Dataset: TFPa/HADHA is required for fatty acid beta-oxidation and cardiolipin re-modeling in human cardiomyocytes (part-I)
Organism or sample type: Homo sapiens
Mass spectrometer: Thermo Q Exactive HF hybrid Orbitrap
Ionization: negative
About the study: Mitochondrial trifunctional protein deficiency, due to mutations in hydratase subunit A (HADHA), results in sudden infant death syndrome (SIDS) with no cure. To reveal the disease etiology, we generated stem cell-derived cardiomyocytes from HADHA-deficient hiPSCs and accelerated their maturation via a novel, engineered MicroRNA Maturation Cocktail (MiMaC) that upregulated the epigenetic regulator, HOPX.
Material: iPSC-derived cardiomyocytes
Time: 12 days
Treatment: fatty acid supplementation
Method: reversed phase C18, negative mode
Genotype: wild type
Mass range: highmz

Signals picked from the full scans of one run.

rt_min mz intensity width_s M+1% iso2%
4.66 1672.137 8.9e4 2 92 53
4.66 1474.107 6.1e4 3 43 -
4.66 1853.399 4.0e4 1 65 51
4.66 1450.617 3.3e4 2 140 -
4.66 1891.917 3.1e4 4 - -
4.66 1616.143 3.0e4 2 - -
4.66 1675.128 3.0e4 2 - -
4.66 1573.120 3.0e4 5 - -
4.66 1511.142 2.8e4 1 - -
4.66 1841.396 2.8e4 1 - -
4.66 1495.074 2.7e4 2 78 -
4.66 1658.125 2.3e4 2 99 -
4.66 1531.139 2.3e4 2 - -
4.66 1776.137 2.2e4 3 119 70
4.66 1527.131 2.0e4 2 - -
4.66 1542.124 4.3e4 1 - -
4.66 1486.610 2.8e4 2 75 -
4.66 1662.110 1.7e4 3 - -
4.67 1561.092 1.1e5 2 116 -
4.67 1587.093 4.9e4 2 - -
4.67 1575.144 4.7e4 2 - -
4.67 1535.083 4.3e4 2 92 -
4.67 1362.081 3.8e4 2 85 43
4.67 1567.147 3.7e4 2 - -
4.67 1560.083 3.2e4 2 - -
4.67 1633.082 2.8e4 2 73 66
4.67 1271.787 2.6e4 4 - -
4.67 1582.080 2.6e4 3 - -
4.67 1637.112 2.4e4 2 78 71
4.67 1683.114 2.3e4 2 92 -
4.67 1910.337 2.3e4 2 - -
4.67 1663.111 2.2e4 2 - -
4.67 1660.119 2.0e4 3 - -
4.67 1888.879 1.9e4 2 117 -
4.67 1569.087 1.1e5 2 - -
4.67 1608.085 5.9e4 2 96 -
4.67 1564.107 5.4e4 2 - -
4.67 1275.797 5.3e4 3 78 37
4.67 1613.084 5.2e4 2 89 -
4.67 1615.106 4.6e4 2 - -
4.67 1537.594 3.1e4 1 60 -
4.67 1605.081 2.5e4 1 118 77
4.67 1612.093 2.3e4 3 - -
4.67 1669.133 2.2e4 3 - -
4.67 1745.074 1.8e4 1 88 104
4.67 1573.096 1.8e4 1 - -
4.68 1600.080 1.3e5 2 93 -
4.68 1624.074 1.1e5 3 78 -
4.68 1670.049 7.3e4 2 98 -
4.68 1723.098 5.6e4 2 99 106
4.68 1574.042 5.2e4 2 83 -
4.68 1584.084 4.4e4 2 91 -
4.68 1646.043 3.2e4 2 101 -
4.68 1554.060 3.2e4 1 - -
4.68 1699.092 3.0e4 2 84 -
4.68 1598.059 2.9e4 2 114 -
4.68 1631.072 2.8e4 2 95 -
4.68 1707.107 2.7e4 2 83 84
4.68 1911.338 2.3e4 2 74 46
4.68 1556.089 2.0e4 2 - -
4.68 1272.788 1.8e4 4 40 -
4.68 1568.084 1.1e5 3 - -
4.68 1685.124 6.0e4 2 95 52
4.68 1694.045 4.0e4 2 80 57
4.68 1289.771 2.8e4 3 70 41
4.69 1664.041 2.7e4 2 72 -
4.69 1593.091 1.1e5 3 - -
4.69 1570.096 9.3e4 4 - -
4.69 1577.094 8.6e4 3 92 53
4.69 1603.115 7.0e4 3 62 -
4.69 1616.093 6.7e4 2 88 -
4.69 1453.099 6.2e4 4 95 39
4.69 1500.064 3.8e4 2 97 -
4.69 1654.126 2.3e4 3 43 -
4.69 1583.085 2.0e4 3 - -
4.69 1527.071 1.8e4 2 - -
4.69 1698.061 1.7e4 3 - -
4.70 1492.056 7.2e4 4 76 46
4.70 1640.095 6.7e4 3 80 -
4.70 1532.094 4.4e4 3 70 -
4.70 1444.041 4.3e4 2 97 -
4.70 1365.044 3.9e4 2 67 -
4.70 1557.113 3.3e4 3 - -
4.70 1481.081 3.1e4 1 - -
4.70 1524.059 2.8e4 3 - -
4.70 1599.079 2.7e4 1 - -
4.70 1475.073 2.6e4 2 - -
4.70 1477.070 1.8e4 1 - -
4.71 1609.049 1.8e4 4 - -
4.71 1446.033 9.5e4 4 81 70
4.71 1622.047 8.0e4 3 94 -
4.71 1571.106 7.6e4 3 - -
4.71 1547.115 7.4e4 3 - -
4.71 1553.075 7.1e4 5 - -
4.71 1554.108 5.4e4 3 94 75
4.71 1459.073 5.4e4 3 - -
4.71 1616.053 4.7e4 3 - -
4.71 1503.084 3.1e4 3 - -
4.71 1426.029 2.7e4 4 103 -
4.71 1525.060 1.9e4 4 - -
4.71 1945.350 1.7e4 4 - -
4.71 1572.122 1.2e5 3 89 -
4.71 1913.296 1.0e5 3 109 72
4.71 1867.859 7.5e4 2 92 -
4.71 1374.414 6.1e4 2 45 -
4.71 1894.330 5.7e4 2 - -
4.71 1869.360 5.2e4 2 - -
4.71 1855.853 4.1e4 3 62 -
4.71 1856.353 3.9e4 2 71 -
4.71 1878.877 3.0e4 3 158 -
4.71 1871.366 2.5e4 3 - -
4.71 1340.426 2.5e4 2 - -
4.71 1741.193 2.1e4 3 - -
4.71 1937.352 2.1e4 3 - -
4.71 1931.357 2.1e4 3 - -
4.71 1895.849 1.8e4 2 - -
4.71 1703.717 1.7e4 2 - -
4.71 1860.857 1.7e4 3 - -
4.72 1739.695 3.2e4 2 103 47
4.72 1338.929 2.9e4 2 165 -
4.72 1918.857 2.6e4 3 - -
4.72 1846.344 1.9e4 2 80 -
4.72 1890.320 2.2e4 1 - -
4.72 1332.918 1.8e4 2 - -
4.72 1904.849 6.2e4 2 118 -
4.72 1526.614 3.5e4 3 210 -
4.72 1539.572 3.1e4 3 - -
4.72 1895.342 2.6e4 3 - -
4.72 1460.078 2.5e4 3 - -
4.72 1857.858 2.3e4 2 102 -
4.73 1565.063 1.4e5 4 - -
4.73 1479.115 1.1e5 3 98 70
4.73 1474.610 1.0e5 2 102 -
4.73 1552.075 9.3e4 5 - -
4.73 1469.121 8.9e4 4 - -
4.73 1487.120 7.9e4 2 143 -
4.73 1436.059 7.6e4 3 89 54
4.73 1504.084 7.4e4 2 89 91
4.73 1516.058 6.7e4 2 55 -
4.73 1539.062 6.3e4 1 - -
4.73 1540.556 6.1e4 3 61 28
4.73 1880.868 5.7e4 3 41 29
4.73 1552.580 5.6e4 3 - -
4.73 1939.313 5.4e4 3 120 91
4.73 1428.048 5.1e4 3 91 52
4.73 1574.134 4.8e4 3 - -
4.73 1455.078 4.6e4 3 - -
4.73 1894.836 4.5e4 2 - -
4.73 1500.599 4.4e4 3 119 -
4.73 1271.377 4.4e4 2 113 -
4.73 1864.377 4.3e4 2 85 -
4.73 1502.086 4.3e4 3 - -
4.73 1891.844 4.2e4 3 140 -
4.73 1879.376 4.2e4 2 136 89
4.73 1373.913 4.1e4 3 110 49
4.73 1869.863 3.9e4 2 80 64
4.73 1891.351 3.8e4 3 158 -
4.73 1864.879 3.8e4 2 74 -
4.73 1916.309 3.6e4 3 - -
4.73 1917.860 3.5e4 3 - -
4.73 1740.189 3.4e4 2 - -
4.73 1826.875 3.4e4 2 159 -
4.73 1917.348 3.3e4 3 117 61
4.73 1513.609 3.3e4 3 126 -
4.73 1726.685 3.3e4 2 165 -
4.73 1625.057 3.2e4 1 - -
4.73 1351.936 3.1e4 2 93 -
4.73 1859.355 3.0e4 3 - -
4.73 1870.369 3.0e4 3 - -
4.73 1579.082 2.7e4 2 - -
4.73 1461.602 2.6e4 3 135 -
4.73 1929.353 2.6e4 3 67 -
4.73 1851.373 2.5e4 2 185 -
4.73 1469.584 2.5e4 1 - -
4.73 1537.543 2.3e4 2 - -
4.73 1872.370 2.3e4 2 60 -
4.73 1518.617 2.2e4 2 - -
4.73 1502.589 2.2e4 3 - -
4.73 1550.592 2.1e4 3 208 -
4.73 1704.217 2.1e4 1 91 67
4.73 1451.064 2.1e4 2 - -
4.73 1943.850 2.1e4 3 117 -
4.73 1272.883 2.1e4 2 - -
4.73 1402.041 2.0e4 2 100 -
4.73 1752.201 2.0e4 3 - -
4.73 1283.883 1.9e4 1 - -
4.73 1877.881 1.9e4 3 119 -
4.73 1932.345 1.9e4 4 - -
4.73 1877.365 1.9e4 2 121 -
4.73 1919.857 1.8e4 3 - -
4.73 1899.323 1.8e4 2 - -
4.73 1940.847 1.8e4 3 - -
4.73 1418.023 1.8e4 3 110 -
4.73 1564.590 2.3e4 3 75 -
4.73 1486.114 1.7e4 2 - -
4.74 1514.030 9.2e4 2 76 -
4.74 1499.592 4.9e4 2 100 -
4.74 1904.356 4.8e4 3 - -
4.74 1272.381 4.1e4 2 - -
4.74 1692.041 3.6e4 3 94 -
